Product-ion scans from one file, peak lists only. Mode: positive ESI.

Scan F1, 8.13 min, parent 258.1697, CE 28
73.0282: 26
81.0697: 12
84.0805: 12
123.1165: 31
130.0859: 100
195.1122: 16
198.1119: 9
240.1224: 13
240.1700: 15
258.1693: 91

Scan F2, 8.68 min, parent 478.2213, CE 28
163.0419: 43
197.1279: 27
215.1385: 24
227.1384: 16
293.1489: 36
311.1594: 19
329.1698: 23
359.1627: 16
377.1733: 16
478.2209: 100

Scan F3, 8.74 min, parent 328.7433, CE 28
86.0962: 9
98.9839: 74
115.0863: 27
174.9918: 8
197.1280: 35
264.1588: 17
292.1536: 9
310.1642: 37
311.2070: 100
328.7430: 51

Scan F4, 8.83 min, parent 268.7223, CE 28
72.0806: 28
86.0962: 27
115.9590: 71
133.9696: 50
196.1439: 65
197.1279: 54
209.9454: 45
227.9559: 28
250.1795: 100
268.7220: 51

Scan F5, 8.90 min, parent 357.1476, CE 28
88.0213: 50
117.0696: 9
119.0853: 5
134.0267: 100
145.0645: 8
147.0801: 45
162.0910: 5
280.0996: 17
298.1101: 22
357.1472: 9

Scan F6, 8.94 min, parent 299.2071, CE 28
134.0266: 6
164.1064: 6
196.1438: 11
197.1278: 15
207.1122: 10
254.1855: 18
281.0503: 24
282.1803: 100
283.0467: 6
299.2066: 84

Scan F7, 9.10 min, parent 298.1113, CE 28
56.0493: 3
88.0213: 4
95.0853: 3
109.1009: 5
134.0266: 7
136.0613: 68
139.0863: 4
253.1540: 100
280.1536: 5
282.0496: 5

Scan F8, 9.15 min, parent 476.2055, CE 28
102.0547: 57
161.0262: 23
197.1279: 51
215.1384: 44
281.1488: 11
309.1436: 20
327.1541: 58
357.1469: 34
375.1576: 50
476.2050: 100

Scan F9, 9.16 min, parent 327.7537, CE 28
98.9840: 28
196.1441: 32
197.1281: 91
207.1124: 100
225.1230: 29
282.2171: 47
299.2436: 96
309.2279: 57
310.1645: 39
310.2118: 36

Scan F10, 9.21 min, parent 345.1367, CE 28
72.0806: 5
72.9933: 5
129.0557: 13
129.1019: 5
147.0662: 100
165.0767: 22
231.1435: 7
241.0526: 91
259.0631: 14
345.1352: 33

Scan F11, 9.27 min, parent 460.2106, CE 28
100.0754: 25
102.0547: 29
127.0209: 16
145.0314: 90
197.1279: 22
215.1384: 18
293.1488: 22
311.1593: 100
359.1626: 28
460.2105: 64

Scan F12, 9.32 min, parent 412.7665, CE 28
81.0697: 4
100.0755: 7
123.1166: 11
140.1431: 4
145.0492: 6
202.1069: 28
284.1849: 4
312.7138: 24
313.2149: 6
412.7662: 100

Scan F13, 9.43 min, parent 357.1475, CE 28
70.0649: 16
88.0213: 49
117.0696: 5
134.0267: 100
147.0801: 14
207.1123: 5
280.0996: 10
294.1805: 6
298.1101: 38
357.1472: 22

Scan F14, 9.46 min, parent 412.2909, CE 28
72.0809: 3
100.0756: 72
196.1448: 2
197.1288: 2
296.1974: 2
313.2239: 3
395.2661: 3
412.2916: 100

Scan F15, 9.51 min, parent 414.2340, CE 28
84.0806: 78
86.0962: 29
129.1019: 97
142.1758: 36
197.1278: 26
278.1854: 34
341.2174: 100
343.2331: 27
378.7403: 24
414.2331: 81

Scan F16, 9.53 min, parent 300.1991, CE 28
102.0912: 55
123.1167: 31
131.0853: 19
148.1119: 14
193.1383: 100
194.1172: 27
202.1071: 32
216.1229: 21
240.1226: 37
300.1984: 73

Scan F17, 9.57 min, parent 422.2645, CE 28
129.1019: 2
149.1195: 5
164.1430: 2
208.1326: 100
422.2641: 72

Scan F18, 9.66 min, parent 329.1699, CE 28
84.0806: 10
86.0962: 22
98.9839: 100
174.9917: 9
197.1279: 28
224.1275: 10
266.1857: 10
270.1329: 22
311.1683: 13
329.1696: 34

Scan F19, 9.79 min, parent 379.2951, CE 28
86.0962: 3
103.1227: 2
120.0805: 3
129.1019: 18
163.1225: 5
164.1065: 11
165.1099: 10
174.1596: 5
343.7203: 2
379.2947: 100

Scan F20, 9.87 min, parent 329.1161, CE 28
88.0213: 71
98.9839: 52
123.1165: 31
134.0267: 100
143.0938: 35
197.1280: 49
202.1069: 52
283.1758: 31
312.1547: 41
329.1157: 60

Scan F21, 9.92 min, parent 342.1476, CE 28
120.0805: 14
128.1067: 20
137.0958: 14
164.1066: 100
207.1123: 33
299.1417: 27
324.1368: 20
324.1797: 28
324.2272: 15
342.1472: 22

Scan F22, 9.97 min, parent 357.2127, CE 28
70.0649: 45
88.0213: 51
117.0696: 9
134.0267: 100
145.0645: 8
147.0801: 43
280.0996: 20
294.1805: 29
298.1101: 14
357.2125: 71

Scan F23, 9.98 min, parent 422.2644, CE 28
149.1197: 6
164.1431: 4
197.1281: 2
208.1327: 97
210.1485: 3
376.2591: 4
378.2747: 2
422.2643: 100

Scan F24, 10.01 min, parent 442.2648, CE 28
58.0650: 3
84.0806: 4
86.0599: 8
86.0962: 4
129.1020: 33
131.1176: 21
169.0968: 3
179.1175: 5
197.1280: 26
442.2657: 100

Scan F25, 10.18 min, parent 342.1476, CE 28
120.0805: 13
137.0958: 14
164.1066: 100
189.1269: 5
207.1123: 30
250.1795: 5
282.1152: 12
299.1417: 18
324.1798: 9
342.1474: 31

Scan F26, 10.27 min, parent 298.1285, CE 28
84.0442: 37
130.0496: 44
134.0267: 30
179.0481: 27
197.1279: 100
216.1225: 41
245.1279: 92
288.1699: 58
289.1782: 38
298.1284: 58

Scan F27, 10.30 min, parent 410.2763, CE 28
58.0651: 1
84.0807: 2
151.0865: 10
197.1283: 3
209.1283: 4
237.1232: 2
266.1498: 2
337.1867: 5
365.2180: 49
410.2755: 100

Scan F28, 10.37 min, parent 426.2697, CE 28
197.1279: 42
198.1312: 42
241.1734: 32
289.1406: 30
408.2364: 43
408.9009: 35
409.9006: 96
410.8985: 36
411.8797: 40
426.2695: 100

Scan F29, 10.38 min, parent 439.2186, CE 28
99.0550: 14
107.0853: 3
150.0909: 6
165.1018: 32
175.0861: 4
193.0966: 18
211.1071: 100
229.1177: 21
366.2212: 4
394.2159: 3

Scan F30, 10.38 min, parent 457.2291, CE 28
86.0962: 4
99.0550: 58
129.1019: 19
150.0910: 5
156.1491: 3
165.1018: 17
174.1597: 5
193.0966: 11
211.1072: 82
229.1177: 100
